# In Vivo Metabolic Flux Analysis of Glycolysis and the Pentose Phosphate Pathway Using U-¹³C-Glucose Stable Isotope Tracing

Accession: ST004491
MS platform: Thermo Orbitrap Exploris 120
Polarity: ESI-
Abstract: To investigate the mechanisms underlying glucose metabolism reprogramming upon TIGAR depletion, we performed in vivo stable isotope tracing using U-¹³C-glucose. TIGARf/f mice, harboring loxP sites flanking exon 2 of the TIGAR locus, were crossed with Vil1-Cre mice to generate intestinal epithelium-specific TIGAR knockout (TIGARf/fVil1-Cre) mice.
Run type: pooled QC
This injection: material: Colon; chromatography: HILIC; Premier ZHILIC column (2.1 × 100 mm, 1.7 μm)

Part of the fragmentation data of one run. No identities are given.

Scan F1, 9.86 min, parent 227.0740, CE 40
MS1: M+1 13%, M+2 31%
201.0721 999
202.0788 666
203.0878 313
219.0826 61

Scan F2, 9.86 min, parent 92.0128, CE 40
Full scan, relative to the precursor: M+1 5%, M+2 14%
65.0147 309
66.0100 999
92.0132 126

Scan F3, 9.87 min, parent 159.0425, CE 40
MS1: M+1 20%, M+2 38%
88.2988 798
102.9688 762
159.0428 999

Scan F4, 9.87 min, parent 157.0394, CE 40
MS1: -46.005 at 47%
55.9222 205
140.6720 193
157.0403 999

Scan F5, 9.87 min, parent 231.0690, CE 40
201.0719 999
202.0788 634
203.0875 297
231.0695 46

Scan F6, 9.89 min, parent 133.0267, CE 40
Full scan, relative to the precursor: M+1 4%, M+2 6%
66.0099 106
133.0282 999

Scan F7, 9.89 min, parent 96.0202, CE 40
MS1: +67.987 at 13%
96.0208 999

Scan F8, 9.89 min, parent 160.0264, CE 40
66.0101 179
93.0213 57
108.0321 50
118.0168 113
133.0274 999

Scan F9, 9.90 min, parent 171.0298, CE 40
52.4643 305
64.6476 306
65.0341 270
66.0103 999
144.5072 328

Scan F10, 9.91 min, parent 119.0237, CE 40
53.8686 329
66.0103 999

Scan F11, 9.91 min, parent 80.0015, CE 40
69.6655 17
80.0018 999

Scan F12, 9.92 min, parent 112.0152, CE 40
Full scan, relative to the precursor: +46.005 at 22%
73.7647 66
84.7125 67
102.1061 62
112.0157 999

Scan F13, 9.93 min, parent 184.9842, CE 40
56.5622 999
78.2887 914
99.4030 981
154.0063 946

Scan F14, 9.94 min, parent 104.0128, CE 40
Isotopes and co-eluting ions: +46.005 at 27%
53.8886 31
61.3764 34
71.3623 35
97.4196 32
104.0133 999

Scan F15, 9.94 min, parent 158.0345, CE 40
54.0377 999
55.9295 865
57.0191 763
82.9788 770
89.8908 803
93.0694 836
98.0982 804
102.0391 833
111.9901 840
129.0577 906
129.8299 816
138.0198 904
141.8831 858
144.8814 995

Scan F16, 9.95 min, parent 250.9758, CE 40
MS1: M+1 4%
201.0723 999
202.0788 674
203.0888 302

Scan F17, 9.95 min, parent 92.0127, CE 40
60.7945 816
66.0103 894
68.5719 999
79.1265 796

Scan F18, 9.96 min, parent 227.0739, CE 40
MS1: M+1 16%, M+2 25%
66.8874 77
183.9731 76
201.0711 999
202.0788 644
203.0862 340
227.0753 95

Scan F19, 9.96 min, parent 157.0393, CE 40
56.5211 200
75.5285 181
79.1165 175
100.7860 191
126.6371 225
157.0401 999

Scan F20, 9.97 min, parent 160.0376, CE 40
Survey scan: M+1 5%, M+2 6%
66.0101 187
108.0329 53
118.0169 107
133.0275 999
160.0396 614

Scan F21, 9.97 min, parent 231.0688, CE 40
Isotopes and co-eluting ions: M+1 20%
76.9162 76
154.0560 74
201.0717 999
202.0788 579
203.0866 251
213.1782 60
231.0682 157

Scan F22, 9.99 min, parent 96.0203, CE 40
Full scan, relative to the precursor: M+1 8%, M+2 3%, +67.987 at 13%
59.9970 18
96.0204 999

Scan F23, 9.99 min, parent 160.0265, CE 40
66.0098 198
90.0101 42
93.0209 48
118.0165 65
133.0271 999

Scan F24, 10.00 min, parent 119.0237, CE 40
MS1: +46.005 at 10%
66.0102 999
67.5537 239
90.9183 368
92.6211 246
93.0213 299
104.5245 258

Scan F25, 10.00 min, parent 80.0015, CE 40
62.9672 136
65.3254 123
66.7099 149
70.2695 201
72.5614 128
80.0018 999
